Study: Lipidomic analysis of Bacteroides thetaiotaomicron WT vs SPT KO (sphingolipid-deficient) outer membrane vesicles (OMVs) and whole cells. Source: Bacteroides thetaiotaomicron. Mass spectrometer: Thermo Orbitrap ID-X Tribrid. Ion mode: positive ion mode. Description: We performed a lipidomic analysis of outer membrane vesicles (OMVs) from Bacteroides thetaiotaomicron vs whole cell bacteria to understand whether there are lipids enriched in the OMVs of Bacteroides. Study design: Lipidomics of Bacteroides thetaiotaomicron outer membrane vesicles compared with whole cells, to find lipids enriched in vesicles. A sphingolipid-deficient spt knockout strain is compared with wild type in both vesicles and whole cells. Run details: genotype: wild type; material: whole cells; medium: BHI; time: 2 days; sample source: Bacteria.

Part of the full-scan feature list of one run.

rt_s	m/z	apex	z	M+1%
381	391.213	2.8e5	1	23
381	323.226	2.7e5	1	19
381	459.201	1.5e5	1	21
381	405.229	1.4e5	1	23
381	535.187	1.3e5	1	24
381	467.199	1.1e5	1	27
381	355.252	1.0e5	1	21
381	383.247	9.9e4	1	19
382	572.525	1.4e5	1	47
382	840.437	1.1e5	1	59
382	473.216	1.1e5	1	22
382	453.184	1.1e5	1	19
382	824.472	1.0e5	1	44
382	535.397	9.5e4	1	34
382	521.171	8.5e4	-	-
382	577.175	8.5e4	1	25
382	563.159	8.1e4	-	-
382	592.491	2.7e5	1	38
382	437.287	1.8e5	1	21
382	432.332	1.0e5	1	19
383	698.406	7.7e4	1	33
384	450.873	9.3e4	-	-
385	453.394	2.3e5	1	31
385	747.535	8.7e4	2	75
385	713.424	1.3e5	1	41
385	425.339	1.0e5	1	30
386	725.521	1.3e5	2	65
386	730.450	9.1e4	1	35
386	312.326	3.5e5	1	23
386	334.308	1.5e5	1	18
387	703.508	1.5e5	2	65
387	628.398	1.1e5	1	30
387	681.495	2.0e5	2	66
388	659.482	2.4e5	2	75
388	606.507	1.7e5	1	43
389	694.466	9.7e4	1	44
389	637.469	2.6e5	2	72
389	700.453	1.4e5	1	32
389	669.464	1.0e5	1	38
389	716.418	9.1e4	1	43
390	615.456	3.0e5	2	52
390	804.503	7.4e4	1	54
390	577.448	1.8e5	2	56
390	431.244	1.7e5	-	-
390	439.282	1.4e5	-	-
390	731.531	1.0e5	1	36
390	747.496	7.7e4	1	39
390	593.442	2.7e5	2	74
391	571.429	2.5e5	2	60
392	752.563	8.9e4	1	36
392	568.470	3.9e5	1	37
392	549.414	3.6e5	2	40
392	624.424	1.2e5	1	37
393	650.439	1.4e5	1	38
393	527.403	1.9e5	2	60
393	544.457	9.1e4	-	-
393	474.884	8.9e4	-	-
394	640.401	3.6e5	1	34
394	505.390	1.6e5	2	56
394	376.298	2.2e5	1	24
394	303.305	1.9e5	1	24
394	707.534	1.6e5	1	41
394	948.720	8.8e4	1	41
394	701.619	8.4e4	1	53
394	682.493	7.6e4	-	-
395	580.397	2.6e5	1	27
395	483.377	9.2e4	2	57
395	854.453	1.4e5	1	36
395	838.488	1.2e5	1	38
396	904.694	9.7e4	1	52
397	712.414	2.1e5	1	36
397	551.428	1.7e5	1	37
397	729.404	1.2e5	1	38
397	860.667	1.1e5	1	45
397	631.435	1.9e5	1	37
397	706.397	1.3e5	1	37
398	771.466	2.1e5	1	44
398	816.641	1.3e5	1	39
399	608.523	3.7e5	1	38
399	586.541	1.4e5	1	36
399	772.615	1.2e5	1	42
399	728.589	1.1e5	1	49
400	787.443	2.8e5	1	42
400	804.470	2.1e5	1	43
400	527.413	1.7e5	1	34
400	825.390	7.5e4	1	38
400	684.562	1.1e5	1	50
401	477.369	3.7e5	1	28
401	640.536	1.0e5	1	28
402	628.195	1.6e5	1	51
402	664.455	1.4e5	1	39
402	454.851	9.0e4	-	-
402	293.175	4.5e5	1	19
402	642.413	3.3e5	1	34
402	596.510	9.0e4	1	36
403	756.503	3.9e5	1	40
403	282.905	9.9e4	-	-
404	606.469	1.9e5	2	64
404	749.422	1.8e5	1	45
404	875.580	9.2e4	1	57
404	854.651	5.1e5	1	57
404	727.440	4.9e5	1	44
404	275.164	3.2e5	1	18
404	744.466	4.4e5	1	39
405	692.486	2.8e5	-	-
405	458.275	2.4e5	-	-
405	765.387	1.8e5	1	43
406	660.422	8.2e4	1	44
406	818.518	5.4e5	1	43
407	558.473	2.1e5	1	38
407	676.399	1.9e5	1	39
407	705.461	1.5e5	1	35
407	692.364	1.2e5	1	34
407	721.427	9.6e4	1	50
407	760.351	9.5e4	1	30
407	652.419	1.7e5	1	41
407	441.281	9.6e4	-	-
407	698.381	7.6e4	1	38
408	693.490	1.2e5	-	-
410	563.428	4.0e5	1	43
410	256.906	1.0e5	-	-
410	318.876	8.5e4	-	-
410	489.313	2.1e5	1	25
411	664.455	1.1e5	1	45
411	493.425	9.1e4	1	38
411	645.451	1.6e5	1	37
412	541.429	4.2e5	1	39
412	839.406	1.9e5	1	50
412	823.441	1.5e5	1	43
412	666.471	7.7e4	1	45
413	632.360	1.4e5	1	29
413	623.476	1.3e5	1	38
413	616.395	3.6e5	1	30
413	453.394	2.3e5	1	33
413	700.348	1.8e5	1	28
413	678.366	1.3e5	1	32
413	638.377	1.2e5	1	35
414	782.518	1.3e5	1	46
414	694.502	3.1e5	1	50
414	461.316	1.0e5	1	30
415	471.287	1.3e5	1	30
415	565.444	4.0e5	1	41
415	785.482	2.7e5	1	40
415	560.471	9.7e4	1	36
415	873.622	4.4e5	1	65
415	582.453	3.1e5	1	36
415	685.492	1.1e5	1	65
415	887.638	8.3e4	1	60
416	726.438	1.8e5	1	43
416	635.489	1.6e5	2	63
417	814.545	2.2e5	1	47
417	923.376	2.1e5	1	38
417	929.393	1.3e5	1	42
417	521.418	1.1e5	1	35
417	991.363	7.5e4	1	59
417	785.419	4.6e5	1	45
417	909.360	3.0e5	1	43
417	782.411	2.6e5	2	72
417	861.405	2.5e5	1	41
417	760.429	2.3e5	2	84
417	800.397	2.2e5	2	63
417	915.377	1.8e5	1	38
417	771.420	1.7e5	2	90
417	779.904	1.4e5	1	22
417	581.279	1.0e5	1	31
417	491.385	7.5e4	1	49
418	864.380	1.1e5	1	53
418	951.348	1.0e5	1	49
418	838.440	1.0e5	1	25
418	853.406	7.8e4	1	45
419	585.448	8.0e4	1	40
419	774.960	9.3e4	2	73
419	785.951	7.9e4	2	51
419	606.413	7.5e4	-	-
419	832.534	5.7e5	1	45
420	792.500	5.2e5	1	38
420	808.465	4.8e5	1	41
420	876.452	1.9e5	1	44
420	510.489	1.3e5	1	35
420	938.423	8.6e4	1	50
420	814.482	1.3e5	1	42
421	656.429	4.3e5	1	31
421	719.477	1.2e5	1	38
421	735.442	8.4e4	1	50
421	704.382	1.4e5	1	35
421	688.416	1.3e5	1	37
422	726.363	7.4e4	1	48
422	647.463	2.5e5	1	42
423	643.489	1.1e5	1	50
423	674.438	9.2e4	-	-
424	572.489	5.5e5	1	39
424	537.452	1.8e5	1	43
424	613.515	1.0e5	1	28
424	555.462	7.7e4	-	-
424	549.413	9.7e4	1	37
424	681.518	8.6e4	1	38
425	270.921	1.2e5	-	-
425	474.884	7.7e4	-	-
426	454.867	1.0e5	-	-
426	921.610	1.2e5	-	-
